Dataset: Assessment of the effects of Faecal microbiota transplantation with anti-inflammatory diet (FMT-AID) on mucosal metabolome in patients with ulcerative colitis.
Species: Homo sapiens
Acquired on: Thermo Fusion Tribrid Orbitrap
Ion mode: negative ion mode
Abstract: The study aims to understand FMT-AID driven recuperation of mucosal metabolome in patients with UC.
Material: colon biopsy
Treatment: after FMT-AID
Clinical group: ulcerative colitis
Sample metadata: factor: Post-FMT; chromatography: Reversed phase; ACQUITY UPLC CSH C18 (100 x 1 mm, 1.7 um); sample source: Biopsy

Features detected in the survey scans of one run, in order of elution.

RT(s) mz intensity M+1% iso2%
213 220.814 4.9e4 - -
213 160.842 4.6e4 - -
213 277.877 2.5e4 - -
213 424.819 2.3e4 - -
213 240.872 2.2e4 - -
213 240.903 2.1e4 - -
213 524.940 1.5e4 - -
213 223.902 1.3e4 - -
213 286.859 1.2e4 - -
213 231.881 1.1e4 - -
213 221.903 1.0e4 - -
214 155.874 1.1e5 - -
214 233.931 9.3e4 - -
214 352.854 6.8e4 - -
214 230.843 6.2e4 - -
214 187.874 1.9e4 - -
214 361.873 1.4e4 - -
214 246.855 1.3e4 - -
214 149.065 1.2e4 - -
214 252.904 1.2e4 - -
214 251.822 1.2e4 - -
214 488.830 1.2e4 - -
214 169.834 1.2e4 - -
214 223.858 1.2e4 - -
214 239.913 1.2e4 - -
214 289.937 1.0e4 - -
216 215.869 1.6e5 - -
216 146.939 1.6e5 - -
216 227.895 6.3e4 - -
216 238.875 5.6e4 - -
216 178.880 5.0e4 - -
216 206.968 3.3e4 - -
216 375.879 3.2e4 - -
216 420.842 3.2e4 - -
216 178.872 3.1e4 - -
216 299.920 2.7e4 - -
216 290.854 2.6e4 - -
216 536.824 1.8e4 - -
216 222.812 1.6e4 - -
216 231.854 1.4e4 - -
216 306.920 1.3e4 - -
218 142.914 2.1e5 - -
218 164.948 1.2e5 - -
218 102.957 1.1e5 - -
218 210.880 3.4e4 - -
218 231.872 2.9e4 - -
218 180.879 2.5e4 - -
218 143.935 2.1e4 - -
218 148.879 2.0e4 - -
218 130.984 1.9e4 - -
218 136.910 1.9e4 - -
218 244.849 1.6e4 - -
218 212.877 1.4e4 - -
218 294.954 1.2e4 - -
218 188.900 1.1e4 - -
218 257.007 1.1e4 - -
220 283.903 8.0e4 - -
220 353.897 5.0e4 - -
220 226.918 3.2e4 - -
220 187.904 2.9e4 - -
220 190.888 2.5e4 - -
220 311.834 2.0e4 - -
220 238.932 1.7e4 - -
220 439.889 1.6e4 - -
220 364.119 1.5e4 - -
220 202.848 1.3e4 - -
220 343.907 1.2e4 - -
220 206.855 1.0e4 - -
220 83.931 1.0e4 - -
222 237.092 1.4e5 9 -
222 236.930 5.7e4 - -
222 218.817 5.3e4 - -
222 376.137 4.8e4 - -
222 248.900 2.2e4 - -
222 286.908 1.4e4 - -
222 191.936 1.4e4 - -
222 309.103 1.3e4 - -
222 241.900 1.3e4 - -
222 243.821 1.2e4 - -
222 444.024 1.1e4 - -
223 451.122 7.2e4 20 -
223 414.044 7.2e4 - -
223 146.923 4.3e4 - -
223 302.067 4.1e4 - -
223 157.872 3.5e4 - -
223 194.924 3.1e4 - -
223 378.098 2.8e4 - -
223 329.086 2.6e4 - -
223 202.916 2.3e4 - -
223 251.853 2.2e4 - -
223 394.892 1.9e4 - -
223 241.824 1.8e4 - -
223 421.884 1.8e4 - -
223 587.031 1.8e4 - -
223 248.904 1.7e4 - -
223 102.933 1.5e4 - -
223 158.901 1.4e4 - -
223 482.032 1.2e4 - -
223 304.064 1.1e4 - -
223 232.840 1.1e4 - -
223 191.932 1.0e4 - -
225 102.949 4.1e4 - -
225 236.927 2.8e4 - -
225 384.099 2.6e4 - -
225 544.239 2.2e4 - -
225 275.907 1.7e4 - -
225 282.823 1.6e4 - -
225 177.875 1.5e4 - -
225 292.909 1.3e4 - -
225 117.936 1.2e4 - -
225 235.919 1.2e4 - -
225 303.832 1.2e4 - -
227 278.829 1.3e5 - -
227 242.944 1.1e5 - -
227 280.826 9.2e4 - -
227 199.881 3.8e4 - -
227 143.914 2.4e4 - -
227 178.949 1.5e4 - -
227 92.928 1.4e4 - -
227 159.869 1.4e4 - -
227 445.982 1.3e4 - -
227 232.915 1.3e4 - -
228 176.875 9.6e4 - -
228 248.961 9.6e4 - -
228 426.023 5.0e4 - -
228 288.858 3.5e4 - -
228 166.014 2.6e4 - -
228 301.835 2.6e4 - -
228 237.931 2.5e4 - -
228 102.020 2.4e4 - -
228 378.919 1.9e4 - -
228 443.866 1.6e4 - -
228 158.909 1.5e4 - -
228 220.909 1.5e4 - -
228 187.874 1.5e4 - -
228 187.889 1.5e4 - -
228 184.909 1.2e4 - -
228 169.834 1.1e4 - -
228 298.887 1.1e4 - -
228 192.890 1.1e4 - -
230 180.973 7.1e4 - -
230 335.892 6.6e4 - -
230 347.040 6.6e4 - -
230 258.916 6.4e4 - -
230 160.062 6.2e4 - -
230 310.932 4.2e4 - -
230 122.025 3.9e4 - -
230 142.953 2.5e4 - -
230 588.077 2.0e4 - -
230 143.071 1.9e4 - -
230 599.098 1.7e4 - -
230 148.939 1.6e4 - -
230 384.936 1.6e4 - -
230 617.109 1.3e4 - -
230 193.877 1.3e4 - -
230 132.900 1.0e4 - -
230 210.867 1.0e4 - -
232 158.979 1.5e5 - -
232 157.901 1.4e5 - -
232 237.088 2.6e4 - -
232 105.960 2.5e4 - -
232 236.886 2.3e4 - -
232 148.919 1.8e4 - -
232 102.933 1.8e4 - -
234 184.986 2.1e5 - -
234 418.030 5.4e4 - -
234 418.980 4.5e4 - -
234 410.033 4.4e4 - -
234 305.018 2.8e4 - -
234 324.032 2.5e4 - -
234 440.962 2.0e4 - -
234 404.015 2.0e4 - -
234 124.991 1.3e4 - -
234 252.881 1.1e4 - -
235 489.233 3.7e4 - -
235 187.109 2.8e4 - -
235 127.040 1.5e4 - -
235 110.025 1.4e4 - -
237 468.112 2.0e5 - -
237 441.093 1.4e5 - -
237 182.046 9.6e4 - -
237 405.116 7.5e4 - -
237 464.099 7.5e4 - -
237 473.104 4.4e4 - -
237 443.090 4.2e4 - -
237 317.100 3.9e4 - -
237 391.939 3.6e4 - -
237 523.052 2.8e4 - -
237 393.020 2.7e4 - -
237 501.966 2.5e4 - -
237 465.020 2.3e4 - -
237 393.936 2.2e4 - -
237 417.953 2.0e4 - -
237 138.056 1.1e4 - -
239 365.042 2.4e5 14 -
239 403.049 2.1e5 14 -
239 325.033 2.0e5 - -
239 365.051 1.5e5 - -
239 571.132 9.4e4 - -
239 387.024 9.3e4 - -
